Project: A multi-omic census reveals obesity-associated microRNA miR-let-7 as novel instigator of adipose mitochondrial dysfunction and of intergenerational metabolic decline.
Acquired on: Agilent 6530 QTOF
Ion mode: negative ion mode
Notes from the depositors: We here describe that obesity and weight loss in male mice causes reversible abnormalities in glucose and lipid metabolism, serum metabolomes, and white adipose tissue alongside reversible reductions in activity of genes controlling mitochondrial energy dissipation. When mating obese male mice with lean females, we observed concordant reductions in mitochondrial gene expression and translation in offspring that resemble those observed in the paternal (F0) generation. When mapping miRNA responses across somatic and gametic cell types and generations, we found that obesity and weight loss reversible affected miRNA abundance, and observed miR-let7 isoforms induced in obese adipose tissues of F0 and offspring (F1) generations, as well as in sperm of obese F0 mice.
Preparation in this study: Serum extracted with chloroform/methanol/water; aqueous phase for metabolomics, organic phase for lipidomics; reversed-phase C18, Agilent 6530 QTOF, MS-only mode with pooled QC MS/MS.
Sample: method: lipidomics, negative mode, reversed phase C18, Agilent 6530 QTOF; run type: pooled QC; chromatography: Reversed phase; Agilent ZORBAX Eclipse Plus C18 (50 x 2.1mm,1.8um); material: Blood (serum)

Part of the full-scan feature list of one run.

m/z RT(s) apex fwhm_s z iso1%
220.084 67 1.1e3 21 - -
134.047 67 1.1e3 10 - -
381.242 67 1.1e3 7 - -
400.147 68 3.0e3 39 - -
101.004 68 2.7e3 7 - -
269.089 68 2.2e3 16 - -
559.291 68 2.1e3 8 - -
369.211 68 1.5e3 4 - -
340.128 68 1.5e3 6 - -
447.220 68 1.2e3 3 - -
225.004 68 2.7e3 5 - -
151.000 68 2.0e3 213 - -
511.309 68 1.8e3 9 1 50
401.136 68 1.7e3 8 - -
607.355 68 1.3e3 2 - -
599.324 69 2.7e3 5 - -
600.346 69 1.3e3 2 - -
517.278 69 1.1e3 4 - -
534.290 69 1.1e3 4 - -
686.373 69 2.3e3 7 1 60
800.359 69 1.9e3 9 - -
612.320 69 1.4e3 3 - -
129.057 69 1.1e3 8 - -
601.376 70 2.4e3 6 - -
631.380 70 2.1e3 7 - -
309.181 70 1.6e3 4 - -
482.310 70 1.2e3 5 - -
221.020 70 2.1e3 5 - -
240.977 70 2.0e3 27 - -
719.358 70 1.9e3 10 - -
609.331 70 1.6e3 9 - -
306.176 70 1.5e3 5 - -
283.036 70 1.4e3 3 - -
592.308 70 1.3e3 11 - -
1207.668 71 2.2e3 6 1 72
221.024 71 2.2e3 6 - -
135.032 71 1.4e3 9 - -
761.444 71 1.3e3 12 - -
1289.672 71 1.1e3 5 1 70
295.230 71 2.0e3 4 - -
236.974 71 1.7e3 22 - -
532.308 71 1.7e3 9 - -
300.009 71 1.6e3 23 - -
435.252 71 1.6e3 8 - -
876.341 71 1.5e3 12 - -
335.216 71 1.4e3 10 - -
1627.010 71 1.3e3 4 1 94
250.012 71 1.3e3 16 - -
718.492 71 1.2e3 2 - -
1050.027 71 1.2e3 3 - -
1213.682 72 2.8e3 6 1 54
652.335 72 1.1e3 2 - -
794.340 72 2.4e3 11 - -
441.265 72 1.9e3 9 - -
515.269 72 1.7e3 7 - -
467.285 72 1.6e3 7 - -
687.390 72 1.3e3 5 - -
502.295 73 2.8e3 6 1 40
615.367 73 1.4e3 7 - -
1571.017 73 1.4e3 5 1 73
473.253 73 1.3e3 5 - -
1100.695 73 1.7e3 7 - -
249.978 73 1.7e3 21 - -
282.251 73 1.3e3 5 - -
1295.686 73 1.1e3 7 - -
686.372 74 2.3e3 6 - -
1594.015 74 3.1e3 5 1 44
1157.695 74 1.6e3 7 1 60
795.340 74 1.1e3 9 - -
309.176 75 2.1e3 4 - -
431.227 75 1.7e3 8 - -
947.604 75 1.3e3 5 1 71
219.002 75 1.5e3 11 - -
203.029 75 1.1e3 10 - -
317.175 76 1.2e3 7 - -
397.238 76 1.6e3 7 - -
247.171 76 1.5e3 7 - -
413.272 76 1.4e3 3 - -
456.999 76 1.3e3 6 - -
415.233 76 1.3e3 5 - -
314.981 76 1.1e3 21 - -
295.227 77 3.0e3 12 1 27
305.211 77 3.0e3 15 - -
233.025 77 1.8e3 9 - -
295.230 77 3.0e3 3 1 27
197.050 77 2.3e3 19 - -
195.088 77 1.9e3 7 - -
387.201 77 1.7e3 7 - -
255.012 77 1.3e3 5 - -
377.230 77 1.2e3 11 - -
627.348 77 1.1e3 10 - -
598.371 78 2.0e3 6 - -
365.267 78 1.7e3 4 - -
422.136 78 1.2e3 9 - -
512.324 78 1.1e3 9 - -
283.264 78 2.3e3 42 - -
717.421 79 1.4e3 10 - -
638.338 79 1.2e3 10 - -
282.255 79 1.1e3 6 - -
363.179 79 2.2e3 6 - -
225.062 79 1.5e3 5 - -
165.041 79 1.5e3 7 - -
634.336 80 1.7e3 7 - -
221.019 80 1.7e3 4 - -
610.361 80 1.2e3 5 - -
417.243 80 1.1e3 8 - -
202.032 80 1.1e3 6 - -
225.004 80 2.4e3 4 - -
475.219 80 1.9e3 3 - -
1183.711 80 1.8e3 5 1 61
625.326 80 1.4e3 8 - -
565.182 80 1.2e3 5 - -
138.023 80 1.2e3 5 - -
211.171 81 2.5e3 6 - -
820.355 81 2.1e3 8 - -
640.379 81 1.6e3 14 1 45
375.179 81 1.5e3 6 - -
1265.714 81 1.1e3 5 - -
826.371 81 2.1e3 10 1 49
209.005 81 1.5e3 58 - -
367.231 82 3.0e3 8 - -
902.357 82 1.8e3 9 1 43
381.257 82 1.2e3 13 - -
287.994 82 1.2e3 6 - -
673.396 82 1.7e3 10 - -
255.016 82 1.3e3 10 - -
499.303 83 3.0e3 8 - -
674.398 83 1.3e3 12 - -
417.317 83 1.1e3 13 - -
401.191 83 2.7e3 5 - -
631.382 83 1.3e3 16 - -
483.186 84 1.1e3 4 - -
401.134 84 1.6e3 7 - -
241.217 84 1.4e3 35 - -
358.998 84 1.3e3 11 - -
560.299 85 2.0e3 7 - -
491.286 85 1.4e3 7 - -
629.193 85 1.1e3 6 - -
219.006 85 1.7e3 19 - -
374.994 86 2.7e3 88 - -
629.367 86 2.7e3 25 - -
337.230 86 1.4e3 3 - -
373.016 86 1.4e3 17 - -
282.252 86 1.3e3 15 - -
239.127 86 1.2e3 5 - -
221.017 87 2.0e3 4 - -
195.086 87 1.5e3 10 - -
217.121 88 2.4e3 8 - -
425.271 88 2.1e3 10 - -
171.101 88 1.6e3 20 - -
359.002 88 1.5e3 14 - -
454.264 88 2.5e3 6 - -
536.265 88 2.1e3 7 - -
650.370 89 1.2e3 7 - -
225.006 90 2.6e3 14 - -
202.036 90 1.2e3 6 - -
555.343 91 3.2e3 3 - -
255.012 91 1.3e3 5 - -
277.184 92 1.6e3 5 - -
375.181 92 1.1e3 18 - -
389.194 92 1.6e3 12 1 39
511.363 93 2.5e3 6 1 44
387.274 93 2.4e3 7 1 32
225.310 93 1.2e3 6 - -
305.217 94 1.4e3 5 - -
234.980 94 1.4e3 6 - -
121.035 94 1.2e3 6 - -
134.866 94 1.7e3 27 - -
381.236 95 1.1e3 23 - -
436.285 95 1.4e3 5 - -
309.177 96 2.7e3 23 - -
397.228 96 1.4e3 18 1 42
703.004 96 1.3e3 21 - -
421.158 97 2.9e3 26 - -
456.997 97 2.0e3 45 - -
331.189 97 1.8e3 6 - -
337.220 97 1.4e3 12 - -
197.052 98 1.9e3 16 - -
566.382 98 1.8e3 8 1 36
585.345 98 2.7e3 14 - -
389.290 98 2.6e3 63 - -
382.296 98 1.4e3 4 - -
379.246 98 1.1e3 9 - -
541.319 99 2.0e3 18 1 46
594.377 99 1.1e3 8 - -
213.187 99 2.2e3 6 1 18
310.171 100 1.1e3 16 - -
221.018 100 1.8e3 8 - -
155.006 100 1.7e3 10 - -
292.032 100 1.5e3 8 - -
146.977 100 1.3e3 9 - -
454.123 100 1.2e3 4 - -
96.968 100 1.2e3 5 - -
130.946 100 1.1e3 15 - -
423.150 101 1.5e3 21 - -
158.939 101 2.0e3 60 - -
422.140 101 1.4e3 6 - -
551.029 102 1.3e3 3 - -
197.964 102 2.7e3 22 - -
500.175 102 1.3e3 31 - -
376.102 103 1.8e3 24 - -
305.215 103 1.5e3 15 - -
627.018 104 1.6e3 23 - -
138.021 104 1.4e3 45 - -
422.145 104 1.3e3 28 - -
423.272 104 1.6e3 7 - -
233.029 105 2.9e3 27 - -
1647.989 105 1.5e3 4 - -
277.186 105 1.4e3 14 - -
520.911 105 1.3e3 5 - -
337.229 105 1.3e3 5 - -
180.974 105 1.2e3 47 - -
1040.037 105 1.1e3 2 - -
983.012 105 1.4e3 24 - -
291.012 106 1.7e3 6 - -
373.012 106 1.7e3 17 - -
255.013 106 1.5e3 8 - -
358.998 106 1.3e3 15 - -
423.141 107 1.3e3 6 - -
687.411 107 1.1e3 8 1 57
340.126 107 1.8e3 62 - -
283.036 107 1.5e3 18 - -
401.135 108 1.9e3 21 - -
401.139 109 1.7e3 16 - -
431.180 109 1.1e3 6 - -
475.212 109 2.4e3 16 - -
291.009 109 2.2e3 55 - -
904.372 109 2.0e3 10 - -
337.234 109 1.3e3 10 - -
388.030 109 1.1e3 55 - -
113.073 110 2.5e3 2 - -
283.035 110 1.7e3 12 - -
221.026 110 2.3e3 4 - -
197.052 110 1.8e3 10 - -
171.135 110 1.3e3 25 - -
375.181 110 1.2e3 13 - -
357.209 110 1.1e3 6 - -
568.361 111 1.8e3 9 1 43
1269.745 111 1.8e3 6 1 71
352.211 111 1.1e3 5 - -
822.370 111 2.8e3 9 1 43
292.029 111 2.4e3 17 - -
910.389 111 2.0e3 11 - -
181.009 111 1.7e3 15 - -
560.332 111 1.5e3 9 - -
277.184 111 1.4e3 8 - -
172.032 111 1.3e3 16 - -
762.353 111 1.2e3 9 - -
179.015 111 1.1e3 11 - -
383.174 111 1.1e3 9 - -
501.259 111 1.1e3 6 - -
828.388 112 3.2e3 11 - -
1187.742 112 2.7e3 7 1 71
155.006 112 1.8e3 31 - -
612.386 112 1.7e3 8 1 42
463.289 112 1.5e3 9 - -
358.297 112 2.9e3 6 - -
747.388 112 2.6e3 9 - -
234.977 112 1.7e3 42 - -
419.253 112 1.3e3 10 - -
559.341 112 1.2e3 9 - -
561.342 112 1.2e3 8 - -
203.030 112 1.1e3 6 - -
400.147 113 3.0e3 57 - -
741.371 113 2.9e3 9 - -
221.018 113 2.3e3 9 - -
335.036 113 1.6e3 61 - -
202.034 113 1.2e3 10 - -
419.258 113 1.2e3 8 - -
225.004 113 3.2e3 46 - -
642.397 113 2.9e3 6 - -
300.009 113 2.1e3 19 - -
333.205 113 2.0e3 6 - -
643.391 113 1.9e3 9 - -
303.000 113 1.6e3 14 - -
829.390 113 1.5e3 8 - -
375.176 113 1.1e3 5 - -
301.004 114 3.2e3 13 - -
283.040 114 1.5e3 8 - -
556.329 114 1.9e3 13 - -
422.136 115 1.6e3 9 - -
437.289 115 2.4e3 6 1 32
373.012 115 1.5e3 12 - -
269.089 115 1.2e3 2 - -
217.121 116 2.2e3 6 - -
219.004 116 1.6e3 27 - -
128.034 116 1.1e3 9 - -
461.291 117 1.6e3 7 - -
299.205 117 2.3e3 6 - -
171.097 117 1.6e3 3 - -
195.085 118 1.8e3 28 - -
299.201 118 1.7e3 7 - -
334.076 119 1.2e3 12 - -
233.029 119 2.6e3 25 - -
644.314 119 1.1e3 6 - -
482.315 120 1.2e3 7 - -
96.969 120 1.1e3 25 - -
306.027 121 1.7e3 13 - -
203.029 121 1.2e3 7 - -
217.123 121 2.2e3 3 - -
422.143 121 1.5e3 19 - -
341.112 122 2.5e3 44 - -
239.202 122 2.2e3 13 - -
277.184 122 1.4e3 4 - -
155.001 123 1.7e3 15 - -
255.012 124 1.3e3 2 - -
292.024 124 1.2e3 7 - -
401.133 124 1.7e3 5 - -
300.012 124 1.6e3 8 - -
313.081 125 2.7e3 6 - -
554.344 125 1.3e3 10 - -
240.062 125 1.1e3 7 - -
456.996 126 1.8e3 21 - -
339.214 126 1.7e3 8 - -
195.994 126 1.3e3 33 - -
155.028 126 1.1e3 6 - -
631.198 126 1.6e3 6 1 37
373.013 126 1.5e3 21 - -
543.299 126 1.3e3 6 - -
253.141 126 1.1e3 6 - -
363.177 127 2.1e3 8 - -
467.194 127 2.0e3 6 - -
224.029 127 1.9e3 4 - -
359.000 127 1.4e3 42 - -
599.358 127 1.2e3 13 - -
312.180 127 1.7e3 7 - -
221.018 127 1.5e3 9 - -
385.191 128 2.3e3 7 1 24
555.215 128 1.8e3 7 1 34
549.198 128 1.6e3 6 - -
209.008 128 1.4e3 6 - -
631.205 128 1.3e3 4 1 43
325.182 128 1.2e3 13 - -
482.153 128 1.1e3 57 - -
401.136 128 1.7e3 16 - -
240.978 128 1.1e3 10 - -
384.312 129 2.9e3 8 1 31
96.971 129 1.1e3 17 - -
306.031 129 1.3e3 8 - -
171.101 130 1.4e3 18 - -
215.035 130 1.2e3 12 - -
291.007 130 1.7e3 2 - -
219.004 130 1.5e3 14 - -
217.122 131 2.2e3 8 - -
174.003 131 2.7e3 52 - -
627.018 131 2.3e3 29 - -
101.935 132 1.1e3 30 - -
448.175 133 1.2e3 25 - -
113.074 134 3.0e3 4 - -
232.977 134 2.3e3 38 - -
146.974 134 1.3e3 18 - -
311.172 134 1.1e3 2 - -
299.259 135 2.0e3 7 - -
422.142 136 1.6e3 4 - -
292.033 136 1.1e3 3 - -
621.001 136 1.5e3 32 - -
413.196 136 1.3e3 6 - -
435.206 136 1.2e3 9 - -
255.012 136 1.1e3 9 - -
300.012 137 1.4e3 5 - -
301.008 137 1.2e3 7 - -
221.016 137 1.6e3 11 - -
703.003 137 1.3e3 29 - -
360.226 138 2.4e3 10 - -
523.228 138 1.6e3 7 - -
340.123 138 1.4e3 6 - -
490.279 138 1.1e3 12 - -
195.086 139 1.3e3 2 - -
1034.340 139 1.1e3 4 - -
340.128 140 1.2e3 3 - -
132.869 140 1.6e3 31 - -
309.179 141 2.7e3 8 - -
383.221 141 1.9e3 9 - -
265.215 141 1.8e3 5 - -
306.027 141 1.5e3 7 - -
203.030 141 1.1e3 7 - -
209.006 142 1.2e3 17 - -
431.176 142 1.1e3 5 - -
555.338 143 1.1e3 17 - -
300.012 143 1.1e3 6 - -
422.137 144 1.6e3 5 - -
306.030 144 1.5e3 10 - -
403.122 144 1.2e3 31 - -
256.236 145 3.0e3 22 - -
239.061 145 1.2e3 4 - -
96.969 145 1.1e3 18 - -
905.526 145 1.1e3 6 - -
471.197 145 2.4e3 8 - -
687.412 145 2.3e3 5 1 48
639.402 145 2.1e3 7 - -
775.435 145 1.9e3 6 1 62
171.101 145 1.8e3 10 - -
403.210 145 1.5e3 4 - -
352.209 145 1.4e3 7 - -
447.225 145 1.3e3 3 - -
594.351 145 1.3e3 6 - -
283.040 145 1.2e3 7 - -
776.432 145 1.1e3 7 - -
477.240 145 1.1e3 6 - -
595.342 145 1.1e3 4 - -
